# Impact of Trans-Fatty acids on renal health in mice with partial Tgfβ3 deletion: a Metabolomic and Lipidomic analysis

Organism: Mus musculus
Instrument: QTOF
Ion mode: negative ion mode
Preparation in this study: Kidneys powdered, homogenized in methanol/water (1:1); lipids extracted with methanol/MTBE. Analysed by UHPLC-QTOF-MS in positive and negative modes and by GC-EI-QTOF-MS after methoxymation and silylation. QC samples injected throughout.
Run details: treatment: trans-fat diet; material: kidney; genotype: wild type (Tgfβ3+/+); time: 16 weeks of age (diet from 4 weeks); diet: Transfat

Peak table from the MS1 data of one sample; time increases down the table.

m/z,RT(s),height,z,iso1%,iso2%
120.991,1831,1.3e3,-,-,-
554.790,1831,1.2e3,-,-,-
374.955,1832,2.7e3,-,-,-
303.882,1832,1.3e3,-,-,-
426.890,1832,1.2e3,-,-,-
321.801,1832,1.1e3,-,-,-
178.953,1833,1.4e3,-,-,-
805.069,1833,1.1e3,-,-,-
166.994,1834,2.6e3,-,-,-
954.104,1834,1.2e3,-,-,-
148.955,1835,1.2e3,-,-,-
122.976,1835,1.2e3,-,-,-
70.999,1836,1.2e3,-,-,-
815.099,1836,1.2e3,-,-,-
518.031,1836,1.0e3,-,-,-
219.951,1837,1.8e3,-,-,-
444.011,1837,1.4e3,-,-,-
880.085,1837,1.2e3,-,-,-
278.904,1837,1.2e3,-,-,-
363.926,1837,1.2e3,-,-,-
312.172,1837,1.1e3,-,-,-
454.849,1837,1.0e3,-,-,-
130.928,1838,1.9e3,-,-,-
151.894,1838,1.2e3,-,-,-
235.999,1839,2.9e3,-,-,-
488.830,1839,1.5e3,-,-,-
700.962,1839,1.1e3,-,-,-
260.865,1840,1.3e3,-,-,-
523.989,1840,1.1e3,-,-,-
206.942,1840,1.1e3,-,-,-
84.939,1840,1.0e3,-,-,-
200.987,1841,1.3e3,-,-,-
207.919,1842,2.4e3,-,-,-
439.814,1842,1.8e3,-,-,-
126.936,1842,1.3e3,-,-,-
352.925,1842,1.2e3,-,-,-
451.969,1843,1.7e3,-,-,-
573.787,1843,1.1e3,-,-,-
209.927,1844,2.2e3,-,-,-
56.964,1844,1.3e3,-,-,-
74.954,1844,1.2e3,-,-,-
441.816,1844,1.1e3,-,-,-
604.794,1844,1.1e3,-,-,-
459.002,1845,2.6e3,-,-,-
484.804,1845,1.2e3,-,-,-
291.881,1845,1.2e3,-,-,-
246.933,1846,1.2e3,-,-,-
105.932,1846,1.0e3,-,-,-
272.980,1847,1.1e3,-,-,-
606.789,1847,1.1e3,-,-,-
670.777,1847,1.1e3,-,-,-
656.032,1848,1.4e3,-,-,-
294.880,1848,1.2e3,-,-,-
136.863,1848,1.1e3,-,-,-
619.776,1848,1.0e3,-,-,-
89.918,1849,1.3e3,-,-,-
132.938,1849,1.1e3,-,-,-
433.978,1850,1.5e3,-,-,-
225.915,1850,1.5e3,-,-,-
452.848,1850,1.1e3,-,-,-
602.790,1850,1.1e3,-,-,-
430.021,1850,1.0e3,-,-,-
205.983,1851,1.1e3,-,-,-
956.968,1851,1.1e3,-,-,-
353.857,1852,2.2e3,-,-,-
181.992,1852,1.6e3,-,-,-
291.885,1853,1.4e3,-,-,-
582.011,1853,1.1e3,-,-,-
295.991,1854,2.0e3,-,-,-
258.983,1854,1.2e3,-,-,-
500.786,1854,1.2e3,-,-,-
233.946,1854,1.1e3,-,-,-
236.928,1855,1.3e3,-,-,-
554.788,1855,1.1e3,-,-,-
329.958,1856,1.3e3,-,-,-
788.945,1856,1.2e3,-,-,-
124.930,1856,1.1e3,-,-,-
454.791,1856,1.1e3,-,-,-
353.898,1856,1.0e3,-,-,-
329.030,1857,2.4e3,-,-,-
330.954,1857,1.8e3,-,-,-
129.937,1857,1.3e3,-,-,-
408.844,1857,1.2e3,-,-,-
741.080,1857,1.2e3,-,-,-
604.792,1857,1.1e3,-,-,-
651.739,1857,1.1e3,-,-,-
408.793,1857,1.1e3,-,-,-
498.786,1857,1.1e3,-,-,-
206.942,1857,1.1e3,-,-,-
731.051,1857,1.1e3,-,-,-
447.974,1858,2.7e3,-,-,-
260.864,1858,1.3e3,-,-,-
367.902,1858,1.1e3,-,-,-
386.982,1858,1.1e3,-,-,-
255.010,1859,1.9e3,-,-,-
130.928,1859,1.7e3,-,-,-
484.812,1859,1.2e3,-,-,-
231.990,1859,1.2e3,-,-,-
226.997,1859,1.1e3,-,-,-
339.873,1860,2.0e3,-,-,-
742.956,1860,1.1e3,-,-,-
297.827,1861,1.2e3,-,-,-
473.838,1861,1.1e3,-,-,-
340.985,1862,1.6e3,-,-,-
184.920,1862,1.4e3,-,-,-
377.947,1862,1.1e3,-,-,-
352.925,1862,1.1e3,-,-,-
272.978,1862,1.1e3,-,-,-
458.861,1862,1.1e3,-,-,-
800.955,1862,1.0e3,-,-,-
460.000,1863,1.8e3,-,-,-
296.991,1863,1.6e3,-,-,-
267.934,1864,1.3e3,-,-,-
171.984,1864,1.1e3,-,-,-
219.966,1865,2.5e3,-,-,-
1045.935,1865,1.2e3,-,-,-
486.800,1866,1.1e3,-,-,-
261.869,1866,1.1e3,-,-,-
176.909,1866,1.1e3,-,-,-
171.875,1867,1.8e3,-,-,-
233.941,1867,1.4e3,-,-,-
291.882,1867,1.2e3,-,-,-
494.872,1867,1.2e3,-,-,-
1019.956,1868,2.4e3,-,-,-
202.934,1868,1.7e3,-,-,-
216.870,1868,1.6e3,-,-,-
148.955,1868,1.2e3,-,-,-
122.976,1868,1.2e3,-,-,-
258.983,1869,1.2e3,-,-,-
305.913,1869,1.2e3,-,-,-
219.873,1869,1.1e3,-,-,-
256.934,1870,1.7e3,-,-,-
323.888,1870,1.2e3,-,-,-
394.976,1870,1.2e3,-,-,-
418.846,1870,1.1e3,-,-,-
376.950,1871,1.4e3,-,-,-
520.779,1871,1.2e3,-,-,-
312.172,1871,1.1e3,-,-,-
164.837,1872,1.1e3,-,-,-
731.051,1873,1.1e3,-,-,-
68.996,1874,1.6e3,-,-,-
148.948,1874,1.2e3,-,-,-
134.988,1874,1.0e3,-,-,-
478.823,1875,1.1e3,-,-,-
205.984,1876,1.2e3,-,-,-
176.909,1876,1.0e3,-,-,-
128.900,1877,1.8e3,-,-,-
255.941,1877,1.3e3,-,-,-
89.918,1877,1.2e3,-,-,-
178.954,1877,1.2e3,-,-,-
218.984,1877,1.1e3,-,-,-
378.080,1879,1.2e3,-,-,-
321.893,1880,1.3e3,-,-,-
56.943,1880,1.2e3,-,-,-
188.947,1881,1.8e3,-,-,-
672.776,1881,1.1e3,-,-,-
956.967,1881,1.1e3,-,-,-
132.938,1881,1.0e3,-,-,-
152.898,1882,2.2e3,-,-,-
326.877,1882,1.8e3,-,-,-
226.997,1883,1.3e3,-,-,-
178.951,1884,1.4e3,-,-,-
511.824,1884,1.2e3,-,-,-
484.814,1884,1.2e3,-,-,-
200.987,1885,1.3e3,-,-,-
89.924,1885,1.1e3,-,-,-
323.890,1886,1.3e3,-,-,-
582.011,1886,1.0e3,-,-,-
290.925,1887,1.3e3,-,-,-
124.929,1887,1.2e3,-,-,-
201.893,1887,1.1e3,-,-,-
267.935,1887,1.0e3,-,-,-
136.863,1888,1.3e3,-,-,-
392.882,1888,1.2e3,-,-,-
653.741,1888,1.1e3,-,-,-
172.868,1889,2.8e3,-,-,-
151.891,1890,1.0e3,-,-,-
352.924,1891,1.2e3,-,-,-
608.803,1891,1.0e3,-,-,-
98.939,1892,1.3e3,-,-,-
294.881,1892,1.3e3,-,-,-
367.901,1892,1.1e3,-,-,-
236.950,1894,1.7e3,-,-,-
224.907,1894,1.6e3,-,-,-
276.895,1894,1.5e3,-,-,-
441.816,1894,1.1e3,-,-,-
437.814,1895,2.9e3,-,-,-
119.932,1895,1.4e3,-,-,-
224.029,1895,1.4e3,-,-,-
272.979,1895,1.3e3,-,-,-
328.844,1895,1.1e3,-,-,-
239.947,1896,1.4e3,-,-,-
377.949,1896,1.1e3,-,-,-
255.939,1896,1.1e3,-,-,-
879.087,1896,1.1e3,-,-,-
233.940,1896,1.1e3,-,-,-
278.901,1896,1.0e3,-,-,-
147.876,1897,1.2e3,-,-,-
351.905,1897,1.1e3,-,-,-
525.774,1898,1.5e3,-,-,-
200.940,1898,1.1e3,-,-,-
480.813,1899,1.3e3,-,-,-
600.970,1899,1.1e3,-,-,-
152.958,1899,1.0e3,-,-,-
788.945,1900,1.2e3,-,-,-
386.983,1900,1.1e3,-,-,-
148.956,1901,1.2e3,-,-,-
412.895,1902,1.1e3,-,-,-
255.943,1902,1.0e3,-,-,-
194.897,1903,1.4e3,-,-,-
536.810,1903,1.1e3,-,-,-
211.918,1904,2.3e3,-,-,-
105.014,1904,1.3e3,-,-,-
246.932,1904,1.3e3,-,-,-
166.867,1904,1.2e3,-,-,-
550.798,1905,1.1e3,-,-,-
231.990,1906,1.1e3,-,-,-
483.977,1906,1.1e3,-,-,-
321.892,1908,1.4e3,-,-,-
194.951,1908,1.2e3,-,-,-
589.762,1908,1.2e3,-,-,-
290.928,1908,1.2e3,-,-,-
248.881,1909,2.1e3,-,-,-
260.864,1909,1.3e3,-,-,-
688.760,1909,1.0e3,-,-,-
219.952,1910,2.0e3,-,-,-
256.933,1910,1.5e3,-,-,-
204.889,1910,1.1e3,-,-,-
201.893,1910,1.1e3,-,-,-
310.930,1912,1.6e3,-,-,-
195.947,1912,1.5e3,-,-,-
218.984,1912,1.3e3,-,-,-
225.897,1912,1.2e3,-,-,-
828.093,1912,1.1e3,-,-,-
700.963,1912,1.1e3,-,-,-
418.848,1913,1.1e3,-,-,-
160.975,1914,1.6e3,-,-,-
74.954,1914,1.1e3,-,-,-
378.919,1915,1.1e3,-,-,-
874.135,1916,1.3e3,-,-,-
84.939,1916,1.2e3,-,-,-
800.117,1916,1.1e3,-,-,-
246.933,1923,1.0e3,-,-,-
257.919,1924,2.1e3,-,-,-
962.135,1924,1.3e3,-,-,-
316.947,1924,1.2e3,-,-,-
105.932,1924,1.0e3,-,-,-
1037.154,1924,1.0e3,-,-,-
814.098,1925,1.8e3,-,-,-
889.117,1925,1.3e3,-,-,-
98.938,1926,1.2e3,-,-,-
460.213,1926,1.2e3,-,-,-
963.136,1927,1.2e3,-,-,-
964.133,1927,1.1e3,-,-,-
875.135,1927,1.1e3,-,-,-
248.964,1929,2.3e3,-,-,-
1036.153,1929,1.4e3,-,-,-
70.999,1930,1.3e3,-,-,-
1038.152,1931,1.1e3,-,-,-
195.946,1931,1.0e3,-,-,-
184.920,1932,1.0e3,-,-,-
132.936,1933,1.2e3,-,-,-
546.816,1933,1.1e3,-,-,-
396.891,1934,3.1e3,-,-,-
678.791,1934,1.4e3,-,-,-
262.912,1935,1.4e3,-,-,-
530.863,1935,1.1e3,-,-,-
325.903,1936,1.9e3,-,-,-
393.894,1936,1.3e3,-,-,-
758.737,1936,1.3e3,-,-,-
410.841,1936,1.1e3,-,-,-
476.831,1937,3.0e3,-,-,-
968.004,1937,2.7e3,-,-,-
610.805,1937,1.6e3,-,-,-
795.719,1937,1.2e3,-,-,-
542.821,1938,2.3e3,-,-,-
148.940,1938,1.8e3,-,-,-
398.887,1938,1.5e3,-,-,-
120.894,1938,1.3e3,-,-,-
376.927,1938,1.1e3,-,-,-
440.884,1938,1.0e3,-,-,-
540.819,1939,2.0e3,-,-,-
1047.937,1939,1.2e3,-,-,-
760.736,1939,1.1e3,-,-,-
676.789,1941,1.4e3,-,-,-
612.802,1941,1.4e3,-,-,-
538.809,1941,1.1e3,-,-,-
116.928,1941,1.1e3,-,-,-
132.934,1943,1.4e3,-,-,-
276.893,1943,1.2e3,-,-,-
206.874,1944,2.0e3,-,-,-
478.828,1944,1.7e3,-,-,-
692.748,1944,1.5e3,-,-,-
390.875,1944,1.4e3,-,-,-
136.894,1944,1.2e3,-,-,-
544.819,1945,1.9e3,-,-,-
680.790,1945,1.3e3,-,-,-
116.879,1945,1.2e3,-,-,-
214.912,1946,1.6e3,-,-,-
458.861,1946,1.3e3,-,-,-
208.870,1946,1.3e3,-,-,-
826.722,1946,1.1e3,-,-,-
88.945,1947,1.8e3,-,-,-
619.771,1947,1.1e3,-,-,-
328.876,1948,1.7e3,-,-,-
344.854,1948,1.7e3,-,-,-
608.802,1948,1.6e3,-,-,-
164.880,1948,1.1e3,-,-,-
488.788,1949,1.5e3,-,-,-
838.680,1949,1.1e3,-,-,-
473.837,1950,1.6e3,-,-,-
475.836,1950,1.4e3,-,-,-
756.737,1950,1.3e3,-,-,-
836.682,1950,1.2e3,-,-,-
120.895,1950,1.2e3,-,-,-
621.768,1950,1.0e3,-,-,-
624.762,1951,1.5e3,-,-,-
541.824,1951,1.0e3,-,-,-
326.878,1952,3.1e3,-,-,-
170.912,1952,2.0e3,-,-,-
408.844,1952,2.0e3,-,-,-
690.750,1952,1.8e3,-,-,-
688.752,1952,1.6e3,-,-,-
126.936,1952,1.3e3,-,-,-
485.854,1952,1.2e3,-,-,-
174.997,1952,1.2e3,-,-,-
346.911,1952,1.1e3,-,-,-
674.778,1952,1.0e3,-,-,-
474.192,1952,1.0e3,-,-,-
772.690,1952,1.0e3,-,-,-
339.867,1953,2.7e3,-,-,-
622.765,1953,2.2e3,-,-,-
173.909,1953,1.9e3,-,-,-
486.790,1953,1.6e3,-,-,-
484.794,1953,1.6e3,-,-,-
248.873,1953,1.4e3,-,-,-
672.777,1953,1.3e3,-,-,-
296.869,1953,1.3e3,-,-,-
766.695,1953,1.3e3,-,-,-
158.869,1953,1.2e3,-,-,-
240.925,1953,1.2e3,-,-,-
770.694,1953,1.2e3,-,-,-
173.963,1953,1.1e3,-,-,-
130.928,1954,2.6e3,-,-,-
471.836,1954,1.7e3,-,-,-
141.889,1954,1.6e3,-,-,-
178.911,1954,1.5e3,-,-,-
538.805,1954,1.4e3,-,-,-
768.696,1954,1.1e3,-,-,-
616.762,1954,1.1e3,-,-,-
86.939,1954,1.0e3,-,-,-
620.766,1955,2.2e3,-,-,-
139.891,1955,2.2e3,-,-,-
686.750,1955,1.5e3,-,-,-
754.733,1955,1.3e3,-,-,-
132.923,1955,1.1e3,-,-,-
822.719,1955,1.1e3,-,-,-
220.983,1955,1.0e3,-,-,-
103.950,1956,2.6e3,-,-,-
483.856,1956,1.8e3,-,-,-
274.864,1956,1.7e3,-,-,-
363.882,1956,1.3e3,-,-,-
594.834,1956,1.1e3,-,-,-
163.978,1957,2.8e3,-,-,-
618.766,1957,1.9e3,-,-,-
560.978,1957,1.2e3,-,-,-
658.802,1957,1.2e3,-,-,-
147.893,1957,1.1e3,-,-,-
294.875,1957,1.1e3,-,-,-
196.934,1957,1.1e3,-,-,-
752.725,1957,1.1e3,-,-,-
482.800,1957,1.0e3,-,-,-
321.887,1958,2.6e3,-,-,-
404.847,1958,2.6e3,1,37,-
349.904,1958,2.5e3,-,-,-
222.950,1958,2.4e3,-,-,-
203.973,1958,2.0e3,-,-,-
610.975,1958,1.5e3,-,-,-
254.986,1958,1.4e3,-,-,-
172.909,1958,1.3e3,-,-,-
670.775,1958,1.2e3,-,-,-
403.850,1959,1.4e3,-,-,-
304.983,1959,1.1e3,-,-,-
460.983,1959,1.1e3,-,-,-
514.875,1959,1.0e3,-,-,-
97.946,1959,1.0e3,-,-,-
442.973,1960,3.4e3,-,-,-
158.892,1960,3.3e3,-,-,-
1036.993,1960,1.6e3,-,-,-
137.024,1960,1.1e3,-,-,-
317.082,1961,3.4e3,-,-,-
492.970,1961,3.1e3,-,-,-
151.040,1961,2.8e3,-,-,-
512.873,1961,2.3e3,-,-,-
227.071,1961,1.8e3,-,-,-
481.856,1961,1.7e3,-,-,-
113.942,1961,1.0e3,-,-,-
57.962,1962,2.8e3,-,-,-
466.822,1962,2.5e3,1,47,79
305.911,1962,1.9e3,-,-,-
